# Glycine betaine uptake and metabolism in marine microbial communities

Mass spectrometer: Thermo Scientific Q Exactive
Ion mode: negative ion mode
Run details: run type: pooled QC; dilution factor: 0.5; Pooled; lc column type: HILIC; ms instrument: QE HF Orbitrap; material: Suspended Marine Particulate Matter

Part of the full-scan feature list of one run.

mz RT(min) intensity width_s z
96.9589 7.15 1.1e5 13 -
305.6793 7.16 8.3e5 52 -
145.0509 7.16 3.7e5 8 -
266.7343 7.16 1.9e5 21 -
61.0367 7.16 1.6e5 13 -
61.0270 7.18 3.1e5 13 -
221.8952 7.18 2.3e5 19 -
158.8441 7.18 2.0e5 23 -
74.0234 7.18 1.6e5 7 -
150.0663 7.20 2.7e5 13 -
210.0589 7.21 2.6e5 7 -
227.9245 7.21 2.5e5 87 -
179.8435 7.23 2.8e5 21 -
137.9394 7.23 1.9e5 20 -
167.8507 7.26 2.2e5 25 -
92.0493 7.26 1.4e5 9 -
368.6471 7.26 9.2e4 6 -
82.0285 7.27 3.1e5 6 -
111.0552 7.27 2.8e5 7 -
63.9994 7.27 1.8e5 7 -
60.9566 7.29 3.1e5 57 -
307.6776 7.29 2.7e5 38 -
141.0004 7.29 1.4e5 7 -
299.6850 7.31 4.1e5 51 -
129.0910 7.31 1.6e5 36 -
284.7329 7.31 1.5e5 9 -
358.8737 7.34 1.7e5 18 -
325.1842 7.34 9.7e4 8 -
87.0439 7.35 5.5e5 96 -
218.8956 7.37 2.1e5 40 -
102.0548 7.37 1.3e5 14 -
184.8222 7.38 5.8e5 50 -
208.0610 7.38 9.5e4 7 -
82.0398 7.40 9.5e5 9 -
92.0241 7.40 6.9e5 13 -
148.0506 7.40 6.6e5 5 -
171.0667 7.40 5.7e5 5 -
186.0778 7.40 5.7e5 6 -
131.0352 7.40 5.3e5 11 -
133.0509 7.40 5.0e5 12 -
157.0510 7.40 4.9e5 15 -
150.0662 7.40 3.9e5 9 -
123.0552 7.40 3.6e5 15 -
124.0505 7.40 3.1e5 13 -
177.0773 7.40 2.5e5 10 -
97.0395 7.40 2.0e5 10 -
121.0396 7.40 1.5e5 7 -
91.0289 7.41 8.0e5 13 -
120.0555 7.41 4.2e5 16 -
224.7624 7.41 2.9e5 39 -
227.9286 7.41 1.6e5 14 -
178.8472 7.41 1.6e5 10 -
136.0505 7.43 5.2e5 9 -
308.6761 7.43 5.1e5 35 -
134.0349 7.43 3.6e5 10 -
96.9104 7.43 2.0e5 6 -
213.0728 7.43 1.8e5 10 -
356.8755 7.43 1.4e5 21 -
92.0493 7.43 1.1e5 9 -
139.0156 7.45 1.5e5 22 -
89.0231 7.45 1.2e5 4 -
65.0133 7.46 5.9e5 12 -
68.0129 7.46 3.7e5 15 -
130.0399 7.46 3.2e5 12 -
110.0347 7.46 3.2e5 8 -
111.0552 7.46 3.0e5 16 -
99.0188 7.46 2.5e5 11 -
65.9972 7.46 2.3e5 10 -
60.9746 7.46 1.5e5 16 -
61.0165 7.52 9.4e5 6 -
60.8694 7.52 8.4e5 10 -
60.8696 7.54 6.5e5 7 -
82.0285 7.54 3.7e5 18 -
302.6824 7.55 8.9e5 54 -
107.0239 7.55 2.4e5 18 -
130.0861 7.55 1.3e5 8 -
306.6780 7.57 9.2e5 53 -
100.0391 7.57 1.0e5 19 -
128.0342 7.60 6.4e5 17 -
300.6846 7.60 3.3e5 46 -
60.9786 7.60 2.9e5 33 -
61.0057 7.60 2.3e5 12 -
301.6742 7.60 1.2e5 6 -
213.0726 7.63 1.8e5 19 -
60.8695 7.65 8.2e5 10 -
61.0166 7.66 8.8e5 5 -
339.9041 7.66 3.9e5 40 -
61.0031 7.66 3.4e5 12 -
227.9286 7.68 2.2e5 8 -
159.0667 7.68 1.9e5 10 -
96.9589 7.69 1.9e5 15 -
165.8936 7.71 9.0e4 5 -
100.9844 7.72 2.9e5 30 -
60.9785 7.72 2.2e5 10 -
163.8957 7.74 1.5e5 14 -
87.0076 7.75 1.1e5 9 -
65.0133 7.77 4.3e5 8 -
60.9564 7.77 3.0e5 27 -
283.1301 7.78 2.7e5 16 -
68.0129 7.78 2.6e5 13 -
137.9395 7.78 1.6e5 16 -
138.0662 7.80 2.1e5 9 -
95.0238 7.80 1.7e5 13 -
74.0234 7.80 1.5e5 5 -
117.9279 7.80 1.1e5 10 -
157.0113 7.80 1.0e5 7 -
141.0004 7.80 9.0e4 12 -
61.1144 7.81 8.3e5 17 -
60.8695 7.81 7.5e5 5 -
97.0395 7.84 1.6e5 5 -
72.0078 7.84 1.5e5 7 -
89.0231 7.84 1.4e5 64 -
87.0188 7.84 1.2e5 25 -
154.0865 7.84 1.1e5 12 -
61.0359 7.86 3.0e5 82 -
60.8695 7.87 6.6e5 5 -
114.9351 7.87 4.7e5 44 -
61.0098 7.87 2.0e5 23 -
91.0290 7.89 6.5e5 6 -
145.0510 7.89 6.3e5 5 -
120.0556 7.89 5.1e5 6 -
171.0667 7.89 4.9e5 7 -
130.0399 7.89 4.8e5 5 -
121.0508 7.89 4.2e5 15 -
105.0446 7.89 4.0e5 11 -
133.0509 7.89 3.2e5 5 -
186.0779 7.89 3.0e5 19 -
150.0663 7.89 2.5e5 14 -
115.0389 7.89 1.6e5 33 -
151.0616 7.89 1.5e5 11 -
162.9591 7.89 1.0e5 9 -
61.0018 7.92 7.7e5 6 -
164.0344 7.92 2.9e5 44 -
114.0185 7.92 1.6e5 47 -
102.0548 7.92 1.2e5 9 -
122.0844 7.93 3.0e5 15 -
184.0852 7.95 3.8e5 16 -
226.0540 7.95 3.1e5 59 -
80.0105 7.95 2.1e5 24 -
88.0028 7.95 1.5e5 16 -
74.9925 7.96 2.9e5 39 -
90.9701 7.96 2.5e5 58 -
165.0185 7.98 2.5e5 55 -
60.9567 8.02 3.5e5 17 -
65.0133 8.04 6.1e5 5 -
131.0352 8.04 4.5e5 6 -
92.0241 8.04 4.2e5 5 -
68.0130 8.04 3.4e5 12 -
81.0445 8.04 3.1e5 6 -
84.0078 8.04 2.7e5 23 -
122.0348 8.04 2.0e5 26 -
110.0347 8.04 1.7e5 11 -
96.0555 8.04 1.5e5 8 -
173.0822 8.04 1.5e5 7 -
175.0617 8.04 1.3e5 13 -
147.0666 8.04 1.0e5 7 -
61.0173 8.05 7.8e5 9 -
61.0269 8.05 3.0e5 33 -
123.9009 8.05 2.9e5 19 -
346.8718 8.05 2.7e5 13 -
72.0078 8.05 1.3e5 22 -
61.0049 8.07 2.4e5 8 -
150.0663 8.07 1.4e5 6 -
348.8695 8.08 2.4e5 18 -
257.9391 8.08 1.7e5 9 -
88.0027 8.08 1.6e5 21 -
125.8988 8.08 1.1e5 11 -
60.9669 8.10 8.7e5 6 -
227.9270 8.10 1.8e5 26 -
96.9762 8.10 1.2e5 8 -
173.8278 8.13 1.5e5 15 -
169.8331 8.14 9.4e5 25 -
167.8358 8.14 9.3e5 25 -
74.9606 8.14 1.4e5 13 -
111.0552 8.16 1.8e5 11 -
119.9458 8.16 1.2e5 5 -
171.8305 8.17 4.4e5 29 -
95.0238 8.17 1.7e5 14 -
74.0234 8.17 1.0e5 12 -
168.8353 8.19 9.3e5 28 -
92.0493 8.19 1.2e5 25 -
172.8293 8.21 9.0e5 21 -
174.8280 8.21 3.6e5 21 -
60.9734 8.21 2.2e5 46 -
194.9052 8.21 1.1e5 15 -
60.9785 8.22 1.7e5 7 -
182.9294 8.24 2.7e5 10 -
210.9311 8.25 2.3e5 24 -
184.9265 8.25 1.8e5 11 -
208.9341 8.27 3.7e5 40 -
208.0610 8.27 1.9e5 34 -
176.8252 8.27 1.3e5 29 -
159.9044 8.28 2.7e5 16 -
60.9784 8.28 1.7e5 33 -
223.0284 8.28 9.9e4 11 -
61.9984 8.30 1.5e5 10 -
215.0737 8.30 1.4e5 37 -
157.0114 8.30 1.2e5 9 -
188.0922 8.32 2.2e5 21 -
130.9951 8.32 1.2e5 6 -
115.0389 8.32 1.0e5 17 -
164.8385 8.33 1.7e5 14 -
162.8415 8.33 1.5e5 17 -
137.9394 8.33 1.4e5 43 -
72.9918 8.33 9.6e4 14 -
208.8446 8.33 8.3e4 9 -
96.9589 8.35 1.1e5 11 -
146.0714 8.35 6.3e4 9 -
128.9981 8.37 1.1e5 9 -
152.9948 8.37 9.4e4 5 -
266.8037 8.38 8.9e4 10 -
61.0174 8.40 7.1e5 8 -
268.8010 8.40 2.2e5 6 -
61.0022 8.41 4.3e5 13 -
60.9571 8.41 1.6e5 16 -
212.9475 8.41 8.4e4 7 -
135.8937 8.43 5.4e5 24 -
61.0366 8.43 1.3e5 5 -
132.8991 8.45 2.1e5 27 -
151.0251 8.45 2.0e5 22 -
74.9606 8.45 1.6e5 20 -
137.8908 8.45 1.5e5 26 -
131.9977 8.45 7.9e4 9 -
150.8856 8.46 1.4e5 35 -
134.8639 8.48 6.0e5 68 -
96.9762 8.48 1.4e5 13 -
152.8827 8.51 1.4e5 37 -
232.9245 8.53 8.9e4 28 -
311.1688 8.54 8.5e4 7 -
201.1128 8.56 1.1e5 6 -
262.7839 8.56 6.4e4 5 -
60.9830 8.57 7.9e5 11 -
156.9967 8.57 1.0e5 22 -
288.9095 8.57 7.3e4 9 -
61.0006 8.61 8.6e5 22 -
109.0395 8.61 7.9e5 6 -
145.0509 8.61 7.6e5 5 -
65.0132 8.61 5.9e5 4 -
92.0241 8.61 5.5e5 5 -
91.0289 8.61 5.3e5 5 -
82.0398 8.61 4.2e5 6 -
157.0510 8.61 4.2e5 5 -
136.0505 8.61 4.0e5 4 -
120.0555 8.61 3.7e5 6 -
148.0506 8.61 3.5e5 7 -
122.0348 8.61 3.3e5 5 -
121.0507 8.61 3.2e5 6 -
134.0349 8.61 2.9e5 10 -
163.0615 8.61 2.8e5 7 -
110.0347 8.61 2.6e5 19 -
68.0129 8.61 2.5e5 29 -
150.0663 8.61 2.5e5 7 -
186.0778 8.61 2.3e5 8 -
124.0505 8.61 2.2e5 7 -
107.0239 8.61 2.2e5 5 -
65.9971 8.61 2.2e5 8 -
147.0666 8.61 2.2e5 8 -
81.0445 8.61 2.0e5 11 -
144.0557 8.61 2.0e5 8 -
93.0081 8.61 1.9e5 6 -
198.0779 8.61 1.8e5 11 -
95.0238 8.61 1.6e5 15 -
173.0822 8.61 1.6e5 16 -
99.0187 8.61 1.6e5 20 -
177.0774 8.61 1.4e5 7 -
111.0551 8.61 1.2e5 24 -
202.0728 8.61 9.5e4 10 -
121.0396 8.61 8.5e4 8 -
96.0555 8.61 8.5e4 5 -
130.0399 8.62 5.3e5 5 -
131.0352 8.62 5.0e5 5 -
171.0667 8.62 4.0e5 5 -
133.0509 8.62 3.5e5 5 -
105.0445 8.62 3.0e5 5 -
118.0399 8.62 3.0e5 8 -
136.8619 8.62 2.8e5 63 -
159.0667 8.62 2.5e5 6 -
146.0714 8.62 1.6e5 8 -
162.0663 8.62 1.5e5 5 -
108.0191 8.62 1.2e5 13 -
152.0013 8.62 1.1e5 31 -
100.0028 8.62 6.8e4 7 -
169.0973 8.65 7.1e4 35 -
132.8667 8.67 8.7e5 70 -
246.0571 8.67 3.7e5 53 -
61.0053 8.67 1.6e5 5 -
96.9589 8.67 1.1e5 16 -
153.0385 8.73 9.2e5 13 -
60.9831 8.73 7.9e5 10 -
60.8696 8.73 4.3e5 10 -
189.0155 8.73 2.0e5 14 -
286.9118 8.73 1.3e5 38 -
186.0181 8.73 9.0e4 10 -
150.0411 8.75 3.1e5 13 -
60.9566 8.75 1.6e5 32 -
125.0344 8.75 7.4e4 14 -
112.9219 8.76 1.7e5 41 -
191.0126 8.76 1.1e5 11 -
136.0119 8.78 8.6e4 13 -
61.0269 8.79 1.3e5 17 -
92.0493 8.79 8.0e4 10 -
61.0359 8.81 1.3e5 7 -
311.1688 8.81 4.7e4 7 -
96.9762 8.82 1.2e5 7 -
131.0352 8.84 4.0e5 3 -
130.0399 8.84 3.1e5 4 -
171.0667 8.84 2.7e5 7 -
189.0773 8.84 1.1e5 24 -
61.0103 8.84 7.6e4 11 -
145.0509 8.85 5.6e5 4 -
92.0242 8.85 3.6e5 4 -
65.0133 8.85 3.6e5 4 -
163.0616 8.85 2.8e5 4 -
120.0555 8.85 2.5e5 8 -
110.0347 8.85 2.4e5 4 -
133.0509 8.85 2.4e5 4 -
65.9972 8.85 1.4e5 9 -
149.0455 8.85 9.9e4 5 -
78.9176 8.85 6.9e4 23 -
193.0500 8.85 6.0e4 9 -
101.0232 8.85 4.9e4 6 -
60.9666 8.87 5.7e5 6 -
60.9830 8.89 6.4e5 19 -
152.9948 8.89 3.2e5 10 -
239.1127 8.90 4.6e4 19 -
174.8602 8.92 1.1e5 20 -
99.9689 8.92 7.0e4 22 -
346.8718 8.92 6.3e4 7 -
172.0275 8.93 1.1e5 4 -
60.9734 8.95 6.6e4 6 -
217.1079 8.95 6.4e4 14 -
248.0534 8.96 1.2e5 43 -
176.8581 8.98 5.8e4 17 -
311.1688 8.99 5.3e4 7 -
289.0697 9.01 4.9e4 9 -
60.9831 9.02 5.2e5 17 -
301.9823 9.02 5.8e4 10 -
88.0391 9.02 4.4e4 10 -
110.9248 9.04 2.4e5 45 -
197.9727 9.04 1.1e5 14 -
214.0800 9.04 5.8e4 14 -
210.0589 9.04 4.4e4 7 -
195.9755 9.07 2.1e5 10 -
144.9689 9.07 9.1e4 19 -
140.9747 9.09 1.9e5 18 -
115.0025 9.09 1.6e5 11 -
87.9714 9.09 1.6e5 14 -
182.8609 9.09 4.6e4 6 -
70.9448 9.10 8.2e5 22 -
72.9418 9.10 7.1e5 24 -
142.9719 9.10 1.8e5 14 -
193.9785 9.10 1.6e5 14 -
125.9453 9.10 5.5e4 14 -
303.9795 9.10 5.5e4 7 -
131.0352 9.12 3.9e5 6 -
65.0133 9.12 3.2e5 14 -
171.0659 9.12 2.8e5 18 -
157.0510 9.12 2.3e5 41 -
93.0081 9.12 1.7e5 8 -
74.9389 9.12 1.6e5 25 -
122.0348 9.12 1.6e5 10 -
89.9684 9.12 9.8e4 11 -
116.0243 9.12 7.6e4 6 -
161.0822 9.12 7.2e4 5 -
160.0508 9.12 6.4e4 7 -
115.0138 9.12 6.1e4 15 -
239.1060 9.12 5.5e4 7 -
161.0455 9.12 5.2e4 9 -
112.9980 9.13 2.5e5 69 -
172.0621 9.13 1.0e5 7 -
127.0753 9.13 8.8e4 15 -
114.9191 9.13 6.3e4 14 -
140.0454 9.13 5.9e4 7 -
185.0822 9.13 4.7e4 9 -
87.0075 9.15 1.9e5 74 -
126.9024 9.15 1.3e5 26 -
98.9728 9.15 1.1e5 23 -
128.8995 9.15 1.1e5 34 -
146.8657 9.18 3.4e5 52 -
144.8686 9.18 3.4e5 54 -
97.9719 9.18 1.3e5 44 -
89.0231 9.18 7.0e4 24 -
96.0079 9.18 6.6e4 12 -
346.8914 9.18 6.4e4 7 -
111.0188 9.18 6.4e4 6 -
124.1207 9.18 5.9e4 9 -
167.0123 9.20 8.8e5 25 -
134.8824 9.20 3.1e5 6 -
96.9209 9.20 2.6e5 62 -
148.8628 9.20 1.8e5 8 -
92.9587 9.20 1.3e5 18 -
152.8827 9.20 9.7e4 6 -
132.8991 9.21 1.5e5 9 -
150.8856 9.21 1.3e5 6 -
187.0969 9.23 3.5e5 11 -
208.9342 9.23 3.2e5 9 -
180.8588 9.23 1.7e5 7 -
210.9311 9.23 1.5e5 6 -
74.9606 9.23 1.5e5 6 -
108.9362 9.23 9.7e4 8 -
